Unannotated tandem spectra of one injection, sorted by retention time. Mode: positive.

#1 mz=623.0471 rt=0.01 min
(289.9450,6)
(331.9550,9)
(351.9593,7)
(393.9709,18)
(413.9792,12)
(415.9721,12)
(455.9892,19)
(457.9843,6)
(475.9943,23)
(477.9907,37)
(540.0062,100)
(541.0085,13)
(558.0162,33)

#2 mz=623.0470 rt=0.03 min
(289.9459,5)
(331.9554,8)
(351.9615,7)
(393.9716,17)
(413.9773,9)
(415.9724,10)
(455.9888,14)
(457.9832,5)
(475.9966,17)
(477.9905,37)
(478.9864,5)
(540.0064,100)
(541.0074,9)
(558.0171,32)

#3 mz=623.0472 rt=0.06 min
(269.9381,5)
(289.9433,5)
(331.9551,8)
(351.9607,6)
(393.9698,22)
(413.9770,10)
(415.9724,13)
(455.9898,19)
(457.9832,5)
(475.9934,21)
(477.9901,38)
(478.9926,6)
(540.0066,100)
(541.0080,12)
(558.0163,31)
(559.0205,6)

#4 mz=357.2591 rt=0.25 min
(70.0663,46)
(72.0810,19)
(84.0815,100)
(96.0817,26)
(110.0981,10)
(113.0718,17)
(124.0757,66)
(125.0776,13)
(129.1076,10)
(142.0875,49)
(152.0694,23)
(156.1032,15)
(168.0906,36)
(169.0951,10)
(170.0820,10)
(173.1285,25)
(179.1176,42)
(207.1130,23)
(224.1440,10)
(229.1543,77)
(242.1512,35)
(270.1785,13)

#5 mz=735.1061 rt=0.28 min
(100.0768,6)
(101.0603,16)
(114.0669,100)
(115.0700,8)
(118.0868,77)
(365.1049,4)
(622.0301,29)
(644.0114,4)

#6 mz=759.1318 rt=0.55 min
(121.0655,37)
(122.0681,5)
(138.0913,19)
(622.0274,100)
(623.0402,9)

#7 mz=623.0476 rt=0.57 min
(289.9422,5)
(331.9554,9)
(351.9618,6)
(353.9585,4)
(393.9709,19)
(413.9771,12)
(415.9724,13)
(416.9593,4)
(455.9870,15)
(457.9820,5)
(475.9942,22)
(477.9901,37)
(478.9889,5)
(540.0057,100)
(541.0087,12)
(558.0173,33)
(559.0182,4)

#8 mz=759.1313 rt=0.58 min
(121.0658,33)
(138.0921,17)
(622.0286,100)
(623.0316,16)
(695.9736,3)
(739.9664,2)

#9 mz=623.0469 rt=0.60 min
(289.9459,7)
(331.9539,9)
(353.9570,6)
(393.9721,20)
(413.9761,14)
(415.9722,14)
(455.9876,19)
(457.9857,6)
(475.9947,22)
(477.9893,40)
(540.0062,100)
(541.0076,12)
(558.0173,34)

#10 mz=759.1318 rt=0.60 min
(121.0657,33)
(122.0686,2)
(138.0925,11)
(622.0283,100)
(623.0335,12)
(677.9634,2)

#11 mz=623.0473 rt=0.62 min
(289.9419,5)
(331.9532,11)
(351.9637,8)
(393.9712,18)
(413.9784,13)
(415.9720,12)
(455.9875,16)
(457.9856,6)
(475.9941,18)
(477.9896,37)
(540.0056,100)
(541.0098,13)
(558.0167,32)

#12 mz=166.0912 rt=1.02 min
(77.0392,32)
(78.0418,3)
(79.0552,11)
(84.9603,15)
(91.0550,23)
(92.0608,3)
(93.0717,12)
(95.0502,16)
(102.0465,8)
(103.0545,100)
(104.0576,13)
(105.0449,20)
(106.0484,2)
(117.0573,3)
(118.0630,3)
(119.0725,3)
(120.0817,56)
(121.0850,11)

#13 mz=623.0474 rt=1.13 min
(289.9445,5)
(331.9557,10)
(351.9605,9)
(393.9708,16)
(413.9763,11)
(415.9746,13)
(455.9877,17)
(457.9823,6)
(475.9944,19)
(477.9901,37)
(540.0057,100)
(541.0102,11)
(558.0169,35)
(559.0203,5)

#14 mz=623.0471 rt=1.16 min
(269.9370,4)
(289.9442,4)
(290.9289,5)
(331.9555,9)
(351.9616,7)
(393.9723,19)
(395.9652,5)
(413.9778,11)
(415.9717,14)
(455.9884,21)
(457.9822,6)
(475.9938,21)
(477.9892,41)
(478.9871,6)
(540.0062,100)
(541.0103,12)
(558.0169,34)
(559.0192,6)

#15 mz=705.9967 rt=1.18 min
(84.9605,5)
(496.8375,6)
(602.0278,16)
(644.0110,100)
(645.0129,21)
(704.0015,6)

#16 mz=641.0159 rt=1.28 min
(342.0885,42)
(471.8009,52)
(602.0192,100)
(622.0356,44)

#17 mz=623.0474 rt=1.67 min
(290.9269,5)
(331.9543,8)
(351.9615,6)
(373.9630,5)
(393.9721,16)
(413.9784,12)
(415.9715,12)
(455.9886,14)
(457.9773,5)
(475.9951,20)
(477.9904,39)
(540.0073,100)
(541.0090,11)
(558.0185,34)

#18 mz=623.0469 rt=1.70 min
(125.9932,5)
(289.9441,5)
(331.9561,8)
(351.9624,5)
(393.9732,15)
(395.9680,6)
(413.9756,12)
(415.9712,10)
(455.9876,18)
(457.9858,7)
(475.9941,20)
(477.9901,40)
(540.0059,100)
(541.0092,11)
(558.0181,38)

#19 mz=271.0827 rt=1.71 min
(76.0042,4)
(78.0326,4)
(84.9585,10)
(96.0447,23)
(112.0231,15)
(140.0172,100)
(140.9207,4)
(142.0112,6)
(149.0060,4)
(166.0331,18)
(167.8699,3)
(208.0383,8)

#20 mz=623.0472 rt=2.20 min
(331.9550,11)
(351.9586,6)
(393.9707,17)
(413.9761,12)
(415.9748,12)
(455.9887,17)
(475.9941,20)
(477.9898,33)
(478.9898,4)
(540.0063,100)
(541.0071,11)
(558.0171,29)

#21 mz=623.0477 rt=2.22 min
(289.9453,5)
(331.9529,10)
(351.9597,7)
(393.9706,16)
(413.9778,13)
(415.9725,13)
(455.9872,17)
(457.9843,6)
(475.9948,18)
(477.9904,36)
(540.0060,100)
(541.0075,12)
(558.0156,30)
(559.0208,5)

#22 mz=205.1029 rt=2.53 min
(84.9620,5)
(89.0397,5)
(91.0544,20)
(92.0538,3)
(103.0557,3)
(107.0498,2)
(115.0552,47)
(116.0600,10)
(117.0582,36)
(118.0655,100)
(119.0699,11)
(128.0468,3)
(129.0563,2)
(130.0660,22)
(131.0714,5)
(132.0803,19)
(141.0556,3)
(142.0658,29)
(143.0736,45)
(144.0807,25)
(146.0596,28)
(155.0609,5)
(159.0919,3)
(160.0760,2)
(160.0998,2)
(170.0602,10)

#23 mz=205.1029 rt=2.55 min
(89.0385,5)
(91.0547,41)
(103.0558,2)
(115.0545,49)
(116.0606,7)
(117.0581,32)
(118.0659,100)
(119.0686,5)
(128.0528,6)
(130.0651,19)
(132.0819,34)
(142.0659,27)
(143.0731,58)
(144.0806,15)
(146.0612,21)
(159.0916,6)
(160.0993,2)
(170.0609,8)
(171.0632,3)

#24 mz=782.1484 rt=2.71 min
(144.0815,100)
(145.0830,13)
(157.0834,9)
(161.1078,38)
(162.1093,3)
(622.0241,20)
(623.0309,8)
(639.3860,3)

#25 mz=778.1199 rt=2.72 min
(143.0744,6)
(144.0808,100)
(157.0844,21)
(161.1066,29)
(354.8964,4)
(622.0253,14)
(644.0115,7)
(675.1780,3)

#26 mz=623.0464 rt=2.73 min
(125.9914,4)
(291.9370,4)
(331.9552,8)
(351.9600,8)
(393.9704,19)
(413.9769,11)
(415.9724,11)
(455.9883,18)
(457.9860,4)
(475.9952,16)
(477.9894,34)
(540.0068,100)
(541.0089,12)
(558.0174,25)

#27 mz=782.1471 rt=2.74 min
(144.0816,100)
(145.0831,12)
(146.0957,2)
(157.0813,5)
(161.1081,22)
(162.1127,6)
(622.0306,23)

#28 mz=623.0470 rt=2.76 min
(331.9558,11)
(333.9537,4)
(351.9631,9)
(353.9548,5)
(393.9723,23)
(413.9770,13)
(415.9731,14)
(455.9887,16)
(457.9814,6)
(475.9957,20)
(477.9903,34)
(540.0071,100)
(541.0110,13)
(558.0167,36)

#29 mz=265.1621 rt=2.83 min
(91.0564,4)
(93.0721,10)
(103.0554,32)
(104.0591,7)
(120.0813,100)
(121.0843,13)
(167.0306,4)

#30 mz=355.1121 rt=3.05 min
(89.0428,5)
(110.0720,5)
(117.0355,13)
(135.0448,33)
(136.0479,9)
(145.0285,34)
(146.0307,6)
(147.0398,4)
(163.0394,100)
(164.0464,11)

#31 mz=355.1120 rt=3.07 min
(89.0385,4)
(107.0495,4)
(117.0325,6)
(135.0444,26)
(136.0476,4)
(145.0287,28)
(163.0399,100)
(164.0429,11)

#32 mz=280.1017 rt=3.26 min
(72.0826,5)
(80.0523,10)
(91.0544,6)
(92.0505,43)
(93.0555,5)
(95.0584,5)
(107.0481,6)
(108.0455,49)
(109.0437,5)
(110.0610,5)
(120.0813,32)
(123.0800,5)
(124.0879,100)
(125.0708,5)
(150.8965,4)
(156.0110,18)
(186.0330,8)
(196.0889,5)
(204.0452,7)
(213.1161,13)

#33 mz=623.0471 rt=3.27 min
(331.9526,11)
(351.9608,7)
(393.9705,21)
(413.9773,11)
(415.9704,11)
(455.9872,17)
(457.9852,4)
(475.9936,22)
(477.9893,40)
(540.0053,100)
(541.0121,10)
(558.0174,33)
(559.0178,5)

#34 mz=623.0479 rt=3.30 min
(289.9410,5)
(331.9528,8)
(351.9593,8)
(393.9717,15)
(413.9777,10)
(415.9729,12)
(455.9875,20)
(457.9847,5)
(475.9944,17)
(477.9896,41)
(478.9906,6)
(540.0058,100)
(541.0099,11)
(558.0152,30)

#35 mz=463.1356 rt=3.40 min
(129.1020,7)
(260.0923,6)
(299.0571,6)
(315.0518,10)
(316.0611,10)
(331.0801,100)
(332.0831,27)

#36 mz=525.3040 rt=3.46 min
(120.0799,46)
(199.1473,47)
(203.1058,100)
(213.1595,42)
(252.9096,43)

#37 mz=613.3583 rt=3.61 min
(90.9774,100)
(369.3446,84)
(420.4166,80)

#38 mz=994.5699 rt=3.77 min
(371.1490,8)
(622.0335,6)
(644.0021,9)
(671.3206,7)
(768.2783,6)
(768.3780,100)
(769.3815,51)
(770.3880,8)

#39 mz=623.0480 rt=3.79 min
(331.9530,8)
(333.9538,5)
(351.9586,6)
(393.9711,14)
(413.9749,12)
(415.9722,12)
(455.9876,16)
(457.9818,7)
(475.9941,20)
(477.9906,36)
(540.0074,100)
(541.0088,11)
(558.0173,31)

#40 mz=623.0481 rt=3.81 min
(289.9453,5)
(331.9566,7)
(351.9596,5)
(393.9716,16)
(413.9761,8)
(415.9708,11)
(455.9892,17)
(475.9952,15)
(477.9896,29)
(478.9885,5)
(540.0056,100)
(541.0108,12)
(558.0171,35)

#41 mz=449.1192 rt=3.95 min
(85.0294,11)
(120.0818,5)
(129.0544,11)
(303.0508,100)
(304.0550,19)
(354.8978,5)
(361.9828,5)

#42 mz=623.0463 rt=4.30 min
(289.9445,5)
(331.9542,9)
(351.9613,7)
(393.9706,20)
(413.9779,16)
(415.9703,13)
(455.9888,20)
(475.9937,24)
(477.9894,36)
(540.0063,100)
(541.0082,13)
(558.0173,32)
(559.0209,6)

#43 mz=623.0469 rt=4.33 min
(290.9274,5)
(331.9555,8)
(351.9614,6)
(393.9722,18)
(413.9778,11)
(415.9718,14)
(455.9878,16)
(457.9811,5)
(475.9958,19)
(477.9908,32)
(478.9930,5)
(540.0063,100)
(541.0098,9)
(558.0178,26)

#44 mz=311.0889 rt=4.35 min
(65.0398,10)
(68.0480,2)
(84.9591,3)
(92.0498,45)
(99.0556,4)
(108.0450,64)
(109.0479,5)
(110.0345,3)
(110.0588,5)
(120.0549,3)
(124.0525,5)
(126.0660,6)
(127.0507,8)
(139.0417,3)
(141.0537,15)
(154.0605,18)
(155.0707,5)
(156.0120,26)
(156.0773,100)
(157.0161,5)
(157.0483,3)
(157.0783,3)
(173.0596,12)
(174.0635,2)
(218.0238,5)
(230.0825,6)
(245.1039,2)
(250.9536,2)

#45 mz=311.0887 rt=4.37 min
(65.0396,5)
(80.0502,4)
(82.0290,3)
(92.0502,40)
(93.0551,4)
(99.0566,3)
(108.0452,67)
(109.0492,3)
(110.0349,2)
(110.0600,3)
(124.0508,3)
(125.0587,2)
(127.0510,5)
(141.0542,8)
(154.0612,15)
(155.0692,5)
(156.0118,23)
(156.0774,100)
(157.0511,4)
(157.0805,7)
(172.0744,2)
(173.0587,11)
(218.0248,3)
(230.0816,4)
(245.1047,6)

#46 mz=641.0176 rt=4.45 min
(264.1793,23)
(539.0918,26)
(602.0195,100)
(622.0247,30)

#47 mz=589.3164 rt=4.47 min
(343.1658,100)
(344.1689,23)
(345.1716,3)
(464.2181,7)
(465.2248,6)
(466.2320,4)
(467.2400,3)

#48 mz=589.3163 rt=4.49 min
(343.1660,100)
(344.1693,22)
(345.1726,2)
(464.2183,7)
(465.2254,7)
(466.2321,4)
(467.2404,3)

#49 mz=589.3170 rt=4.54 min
(343.1664,100)
(344.1712,14)
(345.1765,5)
(382.9196,4)
(388.8624,3)
(464.2148,15)
(465.2284,10)
(467.2368,6)
(558.0108,4)

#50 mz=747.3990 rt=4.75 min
(129.0498,5)
(141.0217,5)
(237.0803,4)
(245.1549,4)
(355.2623,100)
(356.2671,19)
(373.2766,35)
(374.2809,9)
(390.2838,4)
(655.3225,4)

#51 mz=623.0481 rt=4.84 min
(289.9425,7)
(290.9285,5)
(329.9594,5)
(331.9550,9)
(351.9639,7)
(353.9565,5)
(393.9712,23)
(413.9770,17)
(415.9731,16)
(455.9877,18)
(457.9835,8)
(475.9949,21)
(477.9891,37)
(540.0063,100)
(541.0095,13)
(558.0168,36)
(559.0192,5)

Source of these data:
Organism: Homo sapiens
Instrument: maXis
Preparation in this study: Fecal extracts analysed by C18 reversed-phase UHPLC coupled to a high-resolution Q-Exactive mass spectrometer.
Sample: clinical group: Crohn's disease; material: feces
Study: IBD Severity Part 2 Human Samples
MassIVE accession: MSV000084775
